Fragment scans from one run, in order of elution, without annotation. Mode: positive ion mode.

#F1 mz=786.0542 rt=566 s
99.0776:3 782.4979:3 782.5589:7 783.0227:5 783.5084:3 783.5742:8 784.0488:3 784.0724:3 784.5446:12 786.0547:100

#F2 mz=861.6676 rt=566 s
190.9027:6 284.8147:7 778.5001:6 786.0473:6 857.5999:10 858.5988:8 859.6062:12 859.6450:14 860.0781:8 861.6628:100

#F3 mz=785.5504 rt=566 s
166.1269:3 214.1645:2 215.1408:2 781.5184:2 782.0588:3 782.5303:5 783.0731:5 783.5280:4 783.5757:8 785.5502:100

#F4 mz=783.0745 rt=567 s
101.0882:38 214.1539:32 231.1974:46 284.2625:34 380.6986:32 779.0415:53 780.5206:32 781.4513:37 781.5179:65 783.0709:100

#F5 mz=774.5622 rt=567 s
81.0289:36 115.1094:42 117.0894:50 173.1539:100 185.1347:52 214.1540:64 243.1769:97 272.1984:50 301.2218:33 770.5172:28

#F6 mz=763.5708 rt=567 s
115.1106:100 117.0882:73 173.1527:41 174.1573:18 175.1326:65 233.1735:46 485.3308:16 760.0128:19 760.5994:14 761.4992:24

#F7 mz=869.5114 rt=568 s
687.4845:11 784.5450:9 785.5489:100 786.0528:80 786.5515:39 787.0563:32 812.8978:9 865.5779:9 867.5667:17 867.6492:30

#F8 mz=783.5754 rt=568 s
115.0765:35 117.0929:45 173.1547:40 279.7365:41 622.4337:39 698.9918:50 779.6020:30 781.8427:31 782.0146:33 783.5687:100

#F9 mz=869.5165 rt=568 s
293.1884:9 777.0092:9 785.5501:100 786.0577:92 786.5504:54 787.0436:25 805.4958:10 865.1103:12 865.5568:14 866.5723:15

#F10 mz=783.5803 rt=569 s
81.0293:19 185.1355:19 214.1530:24 272.1909:23 698.5137:15 779.6122:15 780.4990:21 781.5795:36 782.0560:22 783.5809:100

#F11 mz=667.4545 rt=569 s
144.0959:10 305.1951:12 357.2604:17 357.2894:10 445.3169:10 498.4045:10 665.4391:18 665.4789:14 665.5165:15 667.4517:100

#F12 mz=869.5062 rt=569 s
265.1099:10 782.5109:12 785.0042:16 785.5533:100 786.0518:91 786.5569:61 812.5438:11 816.5778:13 867.0726:11 867.6505:12

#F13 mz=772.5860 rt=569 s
115.1096:44 117.0879:21 173.1536:46 185.1337:47 214.1541:86 243.1756:100 272.1977:42 301.2197:37 429.2781:27 770.5837:18

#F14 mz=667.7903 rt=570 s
101.0995:10 108.0845:9 233.1790:10 249.1117:7 254.1806:8 302.7115:8 459.3356:20 603.2218:8 665.4387:22 667.7878:100

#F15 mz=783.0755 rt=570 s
115.0734:22 231.1964:38 255.2332:19 488.3295:20 494.3149:19 632.0485:21 779.5075:52 780.0250:25 781.4533:20 783.0679:100

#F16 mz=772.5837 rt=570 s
81.0285:30 115.1105:50 173.1525:100 175.1324:40 185.1350:46 214.1566:55 243.1741:43 272.1974:57 272.7010:28 770.5251:31

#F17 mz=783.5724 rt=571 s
117.0864:17 157.1180:22 243.1751:18 244.1633:20 300.2371:36 780.0360:23 781.5223:22 781.7376:21 782.0337:42 783.5780:100

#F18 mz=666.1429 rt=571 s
115.0712:46 117.0887:36 136.0593:34 248.1679:37 357.7483:39 408.2671:38 439.2119:72 495.2729:47 644.8577:39 663.4700:100

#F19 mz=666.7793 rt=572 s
233.1824:40 307.2638:37 323.0847:46 325.0367:38 358.7226:37 383.1561:45 640.9407:38 663.4614:39 664.5026:47 666.7781:100

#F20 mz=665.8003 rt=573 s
117.0893:40 171.0681:35 184.8871:39 200.1208:34 244.1700:33 327.0731:46 495.2740:38 662.9626:66 663.4335:51 663.4709:100

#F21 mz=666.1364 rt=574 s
139.0751:38 175.1325:31 217.1115:34 235.1647:34 267.1761:100 383.1437:34 439.2100:38 467.8084:50 634.2004:43 663.4446:82

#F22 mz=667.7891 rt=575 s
117.0905:4 123.0379:4 228.8153:4 247.8251:5 267.1774:5 317.0326:4 641.9434:5 641.9952:4 665.4592:10 667.7879:100

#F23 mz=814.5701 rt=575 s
290.7265:9 315.0999:8 325.1965:8 389.7630:8 468.3043:8 512.6616:8 723.8503:9 782.4897:11 812.5930:10 814.5754:100

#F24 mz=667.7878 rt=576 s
157.1198:5 186.1227:7 283.1140:3 287.1909:5 302.2137:3 660.4307:4 665.3793:5 665.4213:6 665.8141:3 667.7903:100

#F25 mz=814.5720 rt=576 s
291.1509:8 383.1659:7 670.4578:8 810.5502:7 811.0600:11 811.5450:9 812.0817:8 812.1205:9 812.5635:7 814.5711:100

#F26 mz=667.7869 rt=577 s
81.0161:4 117.0915:9 233.1743:5 295.1571:4 301.2228:4 325.2202:5 664.4714:4 664.5139:6 665.3487:5 667.7902:100

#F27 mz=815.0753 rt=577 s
214.1521:5 231.1268:5 307.2715:5 811.5643:6 812.0436:9 812.0959:5 812.2310:7 813.5018:6 813.5590:7 815.0747:100

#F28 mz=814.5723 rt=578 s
101.0994:4 267.1617:4 501.3292:4 545.3065:4 679.4538:3 691.4971:4 729.0044:4 812.0947:4 812.5995:5 814.5726:100

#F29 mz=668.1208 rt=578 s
115.0749:10 247.1584:8 267.1757:26 325.2143:10 383.1589:9 440.1978:10 665.4387:16 666.3212:11 666.4695:11 668.1270:100

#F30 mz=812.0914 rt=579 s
81.0124:53 243.1579:60 553.8579:58 643.0399:65 737.4968:58 756.5315:69 786.0207:55 808.5358:100 808.8896:90 810.5267:58

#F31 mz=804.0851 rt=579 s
81.0291:53 115.1107:89 117.0873:35 173.1522:72 214.1533:61 243.1737:100 272.1975:60 301.2172:46 301.7194:28 543.3992:23

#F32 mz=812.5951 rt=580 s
117.0897:65 233.1708:54 243.1797:45 313.2061:35 362.2672:30 389.2937:45 467.3091:32 675.4969:37 728.4852:34 812.5980:100

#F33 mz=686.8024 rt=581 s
80.9465:10 81.0276:7 101.0913:9 247.1565:10 601.6425:9 677.4277:8 683.4811:20 683.9808:45 684.4743:13 686.8007:100

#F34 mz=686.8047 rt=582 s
117.0869:13 175.1355:19 325.2002:12 380.2708:13 387.2708:14 683.4896:19 683.9883:25 684.4733:19 684.8218:12 686.7993:100

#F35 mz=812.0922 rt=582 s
108.0831:20 115.1148:23 117.0910:39 214.1551:31 247.8296:18 383.2677:24 621.4257:23 727.4865:19 808.5441:32 812.0910:100

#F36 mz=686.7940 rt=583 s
117.0896:9 200.1218:9 249.1460:10 403.2478:11 487.3423:10 683.4805:29 683.9781:16 684.4656:20 684.9619:13 686.7981:100

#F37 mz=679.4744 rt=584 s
175.1343:16 247.1563:21 380.2428:13 447.2981:15 554.3766:14 612.4192:15 676.7822:84 677.1220:100 677.4595:50 677.7900:30

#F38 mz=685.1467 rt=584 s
173.1337:25 271.8433:21 273.1931:26 283.2640:23 580.8917:23 641.9254:34 662.1395:23 662.4880:24 682.4813:36 683.4823:100

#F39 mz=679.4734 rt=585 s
117.0890:15 186.1254:14 228.8132:14 267.1732:17 389.2485:17 676.4358:14 676.7879:64 677.1208:100 677.4525:81 677.7913:31

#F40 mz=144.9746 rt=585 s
121.9645:100 123.9633:12 131.9599:46

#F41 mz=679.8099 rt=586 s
87.0417:17 117.0899:15 186.1223:28 247.1547:20 428.2701:16 676.7859:92 677.1223:77 677.4585:100 677.7830:46 678.1344:18

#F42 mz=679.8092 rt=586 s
81.0303:14 117.0903:19 247.8327:15 371.2417:16 487.3158:16 676.7878:55 677.1196:100 677.4666:31 677.7920:20 678.1238:16

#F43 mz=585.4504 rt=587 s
125.0042:10 183.9556:8 189.0535:11 249.1141:9 400.1858:9 414.3941:8 458.9567:8 558.0176:14 569.0614:8 585.4461:100

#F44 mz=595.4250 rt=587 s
190.8996:11 208.0331:8 268.2636:9 298.1472:8 333.0557:9 352.0114:8 477.3560:8 592.4078:16 593.6083:10 595.4250:100

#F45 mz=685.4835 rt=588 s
185.1213:67 311.1567:65 389.2484:70 438.2848:82 465.8221:63 473.5628:67 499.2211:58 682.1328:92 682.4899:67 683.4852:100

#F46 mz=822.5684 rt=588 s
99.1187:10 117.0899:13 175.1307:14 735.0159:14 818.5247:14 819.0554:11 819.6342:11 820.5540:19 820.9128:21 822.5686:100

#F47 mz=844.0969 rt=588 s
309.9933:14 505.2256:18 718.4868:14 814.5979:19 840.3063:25 840.3532:22 840.5613:35 840.6054:14 841.5652:20 844.1013:100

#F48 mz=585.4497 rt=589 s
80.9449:2 282.2178:1 482.4427:1 529.3689:1 529.4150:1 530.3849:1 541.2361:2 558.0108:2 583.4102:2 585.4490:100

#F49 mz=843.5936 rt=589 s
115.1081:8 840.1070:10 840.5848:21 840.9140:11 841.0859:10 841.1210:10 841.2499:9 841.5732:29 841.9149:10 843.5961:100

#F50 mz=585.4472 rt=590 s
125.0392:4 265.1043:4 399.1654:3 417.1096:3 421.2292:3 431.3855:3 558.0150:5 563.5559:3 583.3846:7 585.4507:100

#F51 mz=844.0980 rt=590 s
815.5861:6 840.0768:16 840.5952:10 841.0762:6 841.1083:7 841.2620:11 841.5537:17 842.0040:5 842.5830:10 844.0948:100

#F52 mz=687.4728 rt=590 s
87.0395:7 157.1168:6 247.8260:6 364.2499:7 389.2487:6 409.2840:7 525.3583:7 685.3802:8 685.4442:12 687.4672:100

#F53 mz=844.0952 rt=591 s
840.3229:7 840.5810:7 840.9041:4 841.1092:6 841.2411:9 841.5726:8 841.6215:7 842.1052:4 842.2430:7 844.0923:100

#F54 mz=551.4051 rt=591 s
82.0319:8 134.0370:6 191.1488:7 203.0555:7 324.2193:7 336.8618:7 531.5225:7 548.3827:7 549.3723:14 551.4062:100

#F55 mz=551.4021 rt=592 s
125.0177:6 133.0852:5 218.1358:7 295.1479:6 323.1690:10 340.1558:6 501.4647:6 513.1275:6 549.3596:8 551.4006:100

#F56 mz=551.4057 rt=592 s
85.0992:3 117.0894:5 127.1489:3 175.1330:5 319.2086:3 350.9590:3 426.8198:3 504.9680:4 549.3722:3 551.3998:100

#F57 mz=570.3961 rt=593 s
219.1471:9 223.0915:10 231.1341:9 283.1171:9 305.1926:10 341.0217:14 383.1704:8 525.4094:14 567.3747:17 570.3942:100

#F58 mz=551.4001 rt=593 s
80.9438:6 117.0896:3 173.0729:4 173.1448:4 270.2163:6 333.1323:4 411.4815:4 548.8486:4 549.2462:4 551.4009:100

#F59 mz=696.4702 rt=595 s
190.9024:16 214.1373:32 227.8082:16 247.8241:15 287.1890:15 438.2953:18 524.3431:15 693.4963:19 694.4960:15 696.4655:100

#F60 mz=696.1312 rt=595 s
173.0784:11 227.8078:11 241.9235:10 325.2170:12 340.2290:10 500.0270:14 693.3401:12 693.9587:16 694.4553:29 696.1342:100
